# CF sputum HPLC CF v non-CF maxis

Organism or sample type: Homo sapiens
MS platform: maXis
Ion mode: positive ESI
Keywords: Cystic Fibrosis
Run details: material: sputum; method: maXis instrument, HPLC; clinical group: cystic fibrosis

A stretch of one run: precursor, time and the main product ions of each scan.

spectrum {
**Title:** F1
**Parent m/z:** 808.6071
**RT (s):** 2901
mz height
106.951 79
107.967 65
125.011 98
143.033 62
144.108 69
146.111 75
146.982 157
147.983 124
150.126 259
151.119 85
164.006 118
164.990 75
169.050 69
184.073 999
185.077 138
226.950 197
265.958 98
301.148 72
333.950 75
336.338 72
362.925 144
413.256 102
413.504 65
414.266 75
498.918 65
538.323 111
603.538 65
605.539 72
613.586 65
625.515 242
626.534 141
627.521 92
749.512 249
750.524 102
752.562 88
806.584 69
}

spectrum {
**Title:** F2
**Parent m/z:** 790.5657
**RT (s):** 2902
mz height
78.930 50
123.094 47
125.109 47
127.008 59
131.073 43
146.981 45
158.965 47
164.011 135
166.016 43
184.074 999
185.075 180
186.076 81
201.156 50
221.136 52
226.951 167
227.961 45
242.922 41
243.946 65
362.938 133
379.936 38
430.913 79
447.902 38
540.473 47
612.572 43
649.515 38
722.555 613
722.666 43
723.556 507
723.687 54
724.548 115
730.797 43
786.607 63
787.506 43
787.549 56
787.603 54
788.616 43
}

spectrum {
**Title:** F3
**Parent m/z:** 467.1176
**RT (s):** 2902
mz height
78.033 896
129.984 999
171.007 792
226.957 965
244.265 689
259.165 689
329.237 655
399.168 551
399.201 655
437.746 861
}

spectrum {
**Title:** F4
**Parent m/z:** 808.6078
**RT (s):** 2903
mz height
125.000 82
129.014 70
143.121 61
146.984 245
147.990 70
150.125 173
183.795 61
184.074 999
185.075 91
187.088 42
226.952 294
237.969 64
242.966 67
265.961 73
312.096 76
361.283 121
362.935 42
387.298 51
413.267 148
414.263 58
430.913 121
462.726 67
469.964 58
500.311 70
603.532 76
604.542 51
612.607 70
621.343 64
625.523 197
626.517 166
725.572 58
749.513 182
750.512 118
751.491 42
753.517 67
806.555 39
}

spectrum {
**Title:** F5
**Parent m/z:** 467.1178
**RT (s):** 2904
mz height
129.985 999
158.965 564
171.093 512
197.972 538
226.955 999
244.253 666
399.181 564
}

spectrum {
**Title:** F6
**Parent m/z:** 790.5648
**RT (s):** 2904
mz height
104.104 47
116.878 45
122.908 42
123.094 55
124.999 65
127.084 42
129.102 45
164.011 69
179.980 40
184.074 999
185.078 103
185.115 38
186.077 136
216.926 42
226.041 38
226.951 192
242.929 40
353.091 38
362.927 51
362.940 38
378.903 51
381.141 42
430.918 36
448.889 38
469.938 38
486.296 38
542.481 40
607.409 40
651.519 38
685.426 38
700.469 40
722.554 560
723.561 388
724.569 49
786.603 38
787.546 45
}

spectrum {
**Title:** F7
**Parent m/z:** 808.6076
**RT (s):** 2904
mz height
107.087 60
128.868 67
135.110 73
143.119 73
146.982 193
150.133 76
158.963 57
184.073 999
226.948 197
244.027 79
294.941 73
342.171 70
361.271 117
362.926 76
401.827 67
410.155 60
413.272 76
414.268 82
425.951 67
430.912 95
603.527 89
605.561 60
623.500 79
625.522 187
626.511 165
707.430 63
708.509 60
738.528 105
742.511 60
743.319 60
749.506 301
750.511 206
751.538 60
767.613 73
782.557 63
806.554 60
}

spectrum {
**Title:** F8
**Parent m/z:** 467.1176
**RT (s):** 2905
mz height
129.985 999
132.015 540
158.962 459
221.968 567
226.947 594
244.260 594
394.358 540
398.193 702
461.563 540
}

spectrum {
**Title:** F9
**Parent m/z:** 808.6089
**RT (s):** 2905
mz height
99.866 72
109.078 66
117.106 69
128.081 69
144.174 75
146.982 207
147.984 66
150.130 179
158.964 122
159.965 69
177.161 66
184.073 999
185.076 106
186.082 69
226.950 191
227.954 66
263.207 69
265.967 75
294.937 72
361.270 135
362.932 116
401.034 66
414.267 94
430.920 88
446.340 72
506.279 85
524.331 72
538.315 75
625.522 103
626.517 150
669.463 72
670.621 69
743.549 72
749.510 210
750.501 78
806.559 94
}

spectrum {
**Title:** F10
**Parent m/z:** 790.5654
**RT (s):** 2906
mz height
57.977 41
95.070 36
122.097 74
124.086 41
124.946 45
125.003 68
125.091 72
126.069 51
127.098 47
135.880 43
158.967 38
165.031 43
166.065 40
184.073 999
185.076 243
186.076 43
226.950 45
242.929 64
307.170 40
362.925 66
389.312 38
540.478 40
585.510 38
647.486 43
678.485 38
714.332 45
722.558 562
723.556 341
724.515 57
724.557 132
728.517 47
733.481 45
735.541 58
746.526 64
761.555 43
788.622 53
}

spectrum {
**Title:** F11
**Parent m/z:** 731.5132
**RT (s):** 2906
mz height
104.106 47
109.100 82
146.982 459
147.983 55
158.966 80
184.073 999
185.076 61
225.220 49
226.950 116
239.234 45
294.940 65
337.271 104
338.269 71
339.289 43
362.929 63
364.293 43
413.205 75
430.926 67
441.232 65
495.275 57
523.464 116
524.487 108
545.455 214
546.459 100
551.341 59
665.459 45
665.563 69
666.593 102
669.449 312
670.450 163
685.449 94
686.436 587
687.441 438
688.441 141
728.522 214
729.518 147
}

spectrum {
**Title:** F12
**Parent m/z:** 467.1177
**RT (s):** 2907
mz height
113.065 462
158.964 999
226.952 981
228.196 370
244.265 314
397.187 407
399.172 407
411.311 370
465.381 481
}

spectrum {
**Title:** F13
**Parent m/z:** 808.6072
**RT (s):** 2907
mz height
129.057 74
129.990 77
144.117 103
146.982 490
147.065 77
147.986 70
149.105 118
150.131 122
184.073 999
185.074 136
198.974 70
208.038 70
226.951 184
242.923 70
265.966 74
273.117 77
311.212 70
335.190 74
361.278 92
362.927 151
387.294 118
403.351 81
430.916 232
498.893 136
529.364 74
604.532 74
625.516 129
626.519 129
693.241 81
728.526 74
749.515 313
749.572 129
750.355 74
750.508 81
768.478 77
806.584 125
}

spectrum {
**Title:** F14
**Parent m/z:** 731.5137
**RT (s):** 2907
mz height
135.119 30
136.131 34
146.982 595
147.966 33
184.074 999
184.888 33
185.075 93
226.953 69
227.949 34
268.289 32
337.275 65
338.276 54
392.295 36
430.908 56
441.230 46
523.477 70
524.473 52
545.452 245
546.455 69
547.455 97
551.329 69
552.322 34
607.386 66
608.399 46
663.448 42
664.468 43
665.552 46
669.446 135
670.453 110
672.464 46
685.437 57
686.437 254
687.437 320
688.444 66
728.520 130
729.510 65
}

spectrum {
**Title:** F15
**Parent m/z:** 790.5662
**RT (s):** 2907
mz height
88.870 36
101.911 35
122.096 33
123.092 68
125.095 43
126.104 32
129.104 54
131.119 30
137.097 30
140.984 40
146.979 87
164.010 63
178.917 38
183.852 35
184.074 999
185.076 201
186.077 51
226.951 101
234.044 32
302.218 35
362.926 48
414.296 32
430.904 52
447.921 30
455.229 32
552.352 35
649.538 49
651.215 32
663.484 43
722.555 571
723.557 228
723.698 35
724.553 32
728.526 49
745.540 41
788.507 33
}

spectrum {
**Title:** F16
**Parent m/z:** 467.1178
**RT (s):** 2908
mz height
129.987 999
158.966 738
226.951 825
294.928 825
425.179 869
}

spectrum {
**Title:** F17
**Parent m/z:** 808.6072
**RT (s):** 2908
mz height
125.133 53
135.102 40
137.104 53
143.036 51
144.886 44
146.982 239
147.032 62
147.087 44
150.128 55
184.003 47
184.073 999
186.078 66
203.186 58
226.956 153
265.967 40
270.279 44
294.942 42
329.240 44
361.281 47
400.747 42
401.978 51
413.269 60
430.911 62
431.950 42
465.235 44
558.494 42
603.537 44
625.518 137
722.559 44
740.583 44
747.536 44
749.514 204
750.519 80
751.519 64
752.305 42
806.572 64
}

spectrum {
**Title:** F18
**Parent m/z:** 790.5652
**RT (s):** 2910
mz height
104.106 35
107.075 47
125.005 30
129.105 33
146.981 88
162.143 33
164.007 63
167.060 32
184.005 35
184.073 999
185.076 83
186.080 28
189.170 33
226.953 177
294.938 45
352.893 40
362.928 85
430.916 23
431.926 28
446.904 35
603.556 35
664.466 35
667.596 33
721.912 33
722.553 609
722.646 25
722.742 23
723.554 150
724.555 43
728.504 32
747.498 22
787.606 28
788.600 43
}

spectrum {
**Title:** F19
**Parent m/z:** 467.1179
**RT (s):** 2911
mz height
141.093 615
158.963 999
195.004 641
197.980 512
209.126 538
226.247 512
226.953 487
244.267 461
245.037 589
330.240 615
350.295 512
}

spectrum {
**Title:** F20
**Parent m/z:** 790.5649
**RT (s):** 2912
mz height
123.091 48
125.088 48
129.983 50
130.162 44
150.975 50
158.967 48
164.007 147
179.977 42
184.074 999
185.075 168
186.077 46
226.950 183
234.047 44
243.937 55
268.961 40
310.909 42
312.985 44
330.251 42
333.950 46
353.113 53
355.145 40
362.928 74
378.901 40
431.264 40
433.327 40
438.957 48
567.040 42
602.370 48
647.506 74
722.555 625
723.557 328
724.560 133
735.526 74
745.521 44
787.613 44
788.518 61
}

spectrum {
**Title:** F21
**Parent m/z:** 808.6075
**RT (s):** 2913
mz height
104.950 76
146.091 116
146.982 305
147.024 70
147.985 136
150.129 146
158.962 70
166.208 93
184.074 999
185.077 60
198.775 83
226.951 136
265.964 66
279.149 80
294.934 63
336.954 100
361.275 63
362.926 176
366.143 80
366.904 66
378.901 73
430.920 90
437.172 66
506.356 63
534.973 63
603.525 86
619.119 63
625.517 418
626.530 80
702.863 66
740.503 73
749.514 252
750.518 113
751.497 86
804.556 63
806.601 63
}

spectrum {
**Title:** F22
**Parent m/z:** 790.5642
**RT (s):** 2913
mz height
122.095 36
124.094 39
125.079 33
125.108 31
127.001 34
129.102 37
130.096 36
145.963 37
158.961 37
164.005 107
174.212 31
184.073 999
185.077 92
186.080 65
226.950 124
227.955 33
242.916 31
243.952 33
294.933 36
362.923 74
365.945 34
430.913 104
498.907 39
525.396 34
587.547 31
649.521 33
722.560 519
723.560 302
724.558 118
725.381 34
725.566 31
733.518 50
745.515 43
774.818 33
787.582 45
787.621 71
}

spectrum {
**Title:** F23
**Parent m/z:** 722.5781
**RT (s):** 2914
mz height
121.105 13
141.960 19
164.010 28
184.073 79
185.079 23
200.948 13
203.053 13
203.178 24
226.953 55
242.928 13
280.270 13
289.244 13
337.276 19
339.275 13
343.069 13
361.272 46
362.279 23
362.870 14
362.930 13
363.286 20
364.261 17
430.918 34
441.225 18
540.460 38
541.478 20
553.323 15
579.549 13
582.894 13
583.521 20
664.479 23
665.445 14
666.497 15
685.435 999
686.441 214
703.451 13
718.806 14
}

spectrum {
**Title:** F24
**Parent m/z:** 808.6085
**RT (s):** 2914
mz height
144.170 75
146.062 72
146.122 63
146.981 454
147.031 63
150.126 132
158.965 85
162.959 69
168.113 69
184.074 999
226.953 219
247.236 75
265.965 113
287.269 72
294.937 125
333.946 63
361.273 60
362.937 100
401.934 75
430.912 150
477.271 63
527.302 78
528.330 69
538.327 75
567.901 72
603.538 63
604.518 69
625.517 116
626.518 116
627.586 60
628.525 72
742.557 66
749.510 279
750.514 141
750.560 75
806.568 81
}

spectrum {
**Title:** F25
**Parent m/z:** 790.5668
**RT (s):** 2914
mz height
56.962 34
115.075 33
124.096 33
145.992 33
164.003 70
179.987 34
184.074 999
184.126 31
185.075 128
186.076 124
226.953 170
242.919 29
257.133 38
271.165 39
291.269 34
362.928 62
378.889 36
465.230 33
498.902 44
536.629 36
589.554 33
590.257 42
653.562 41
664.465 29
687.452 34
709.383 36
722.554 337
723.556 111
728.522 42
735.526 46
744.549 36
745.553 34
749.508 33
757.527 33
768.510 33
788.565 41
}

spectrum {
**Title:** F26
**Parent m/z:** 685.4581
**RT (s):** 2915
mz height
158.962 383
226.952 999
264.269 606
615.517 521
617.464 446
683.309 383
}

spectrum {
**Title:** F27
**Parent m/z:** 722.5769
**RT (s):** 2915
mz height
129.062 13
158.964 24
164.008 34
184.074 75
185.087 13
226.951 46
242.921 16
259.213 13
265.972 15
311.250 14
337.266 24
361.271 31
363.287 25
385.305 13
399.260 14
401.938 13
423.881 13
430.925 20
438.322 18
482.371 13
498.279 15
540.476 14
545.448 13
583.509 13
586.494 14
607.379 16
664.464 15
665.460 20
676.042 14
679.462 18
685.434 999
685.686 18
686.442 196
703.446 22
704.450 13
}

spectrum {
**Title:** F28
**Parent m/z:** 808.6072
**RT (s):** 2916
mz height
98.986 62
129.985 68
145.097 60
146.982 310
147.104 65
150.129 152
158.105 54
158.962 103
164.990 54
184.073 999
185.075 84
226.951 195
227.958 71
243.204 54
249.112 54
264.274 79
265.965 109
289.021 68
334.946 60
334.997 54
337.279 68
361.273 65
377.980 71
401.934 76
430.909 84
439.232 54
475.870 57
603.539 147
604.536 81
625.518 168
686.448 57
730.441 62
741.555 62
749.504 247
750.508 149
751.547 90
}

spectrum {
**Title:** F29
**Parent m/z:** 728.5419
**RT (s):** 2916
mz height
104.106 11
146.885 14
146.982 147
148.989 10
164.010 17
184.074 140
208.001 11
226.949 31
244.925 11
305.289 11
337.272 46
338.275 14
339.285 22
361.283 12
364.264 13
523.472 44
524.476 22
545.455 83
546.453 20
585.512 13
607.387 11
661.480 13
669.442 49
670.457 20
671.444 27
676.999 11
685.297 11
685.435 999
686.438 595
687.440 179
688.010 10
688.444 26
703.436 13
704.454 11
724.561 23
}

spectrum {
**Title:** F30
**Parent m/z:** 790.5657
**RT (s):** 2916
mz height
124.997 34
126.091 34
146.984 38
150.114 25
158.961 44
164.011 47
183.870 27
183.976 31
184.019 23
184.074 999
184.221 23
185.075 127
186.088 27
204.040 28
226.947 44
243.943 25
307.299 29
356.292 23
361.270 35
362.937 46
363.928 23
430.916 62
452.133 25
472.929 24
499.924 23
649.511 36
653.548 27
701.540 24
722.457 41
722.556 295
723.302 27
723.559 128
724.548 35
725.558 25
733.507 33
734.513 27
}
